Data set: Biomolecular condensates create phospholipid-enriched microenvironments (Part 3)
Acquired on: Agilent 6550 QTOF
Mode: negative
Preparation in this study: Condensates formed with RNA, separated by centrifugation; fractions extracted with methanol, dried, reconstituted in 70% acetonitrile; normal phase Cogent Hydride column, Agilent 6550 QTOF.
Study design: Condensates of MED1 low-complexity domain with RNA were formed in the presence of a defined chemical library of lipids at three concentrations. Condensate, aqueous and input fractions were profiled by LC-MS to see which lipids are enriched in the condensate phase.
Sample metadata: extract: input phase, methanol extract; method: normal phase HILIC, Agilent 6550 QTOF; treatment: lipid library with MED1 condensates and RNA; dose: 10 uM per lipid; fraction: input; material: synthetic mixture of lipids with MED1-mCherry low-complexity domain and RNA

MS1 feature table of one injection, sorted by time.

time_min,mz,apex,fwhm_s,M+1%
18.44,315.930,8.2e3,31,-
18.44,327.946,6.6e3,22,-
18.44,431.056,4.3e3,13,-
18.46,241.217,8.1e3,57,-
18.46,213.186,5.0e3,10,-
18.48,129.092,6.6e3,27,-
18.48,169.964,5.8e3,15,-
18.48,337.051,5.6e3,6,-
18.48,211.975,4.6e3,9,-
18.49,256.960,6.5e3,14,-
18.49,396.874,6.0e3,9,-
18.53,157.001,2.1e4,133,-
18.53,391.908,8.4e3,16,-
18.53,254.910,5.9e3,30,-
18.54,235.953,2.0e4,25,-
18.54,215.005,9.3e3,117,-
18.54,180.991,8.4e3,17,-
18.54,358.993,7.6e3,55,-
18.54,183.032,6.9e3,40,-
18.54,218.989,5.3e3,19,-
18.56,313.931,2.4e4,20,-
18.56,328.944,5.1e3,10,-
18.58,68.995,2.5e4,138,-
18.58,396.930,1.5e4,117,-
18.58,980.016,1.5e4,129,-
18.58,276.966,1.2e4,18,-
18.58,143.108,8.5e3,115,-
18.58,391.037,8.3e3,13,-
18.58,354.945,7.0e3,17,-
18.58,72.993,6.3e3,19,-
18.58,287.912,5.8e3,11,-
18.58,171.013,5.6e3,10,-
18.58,178.997,5.6e3,16,-
18.58,213.187,5.1e3,10,-
18.59,226.991,1.5e4,95,-
18.61,246.994,2.6e4,132,19
18.61,408.994,6.5e3,25,-
18.61,185.155,6.4e3,35,-
18.61,225.018,5.7e3,5,-
18.61,183.004,5.6e3,11,-
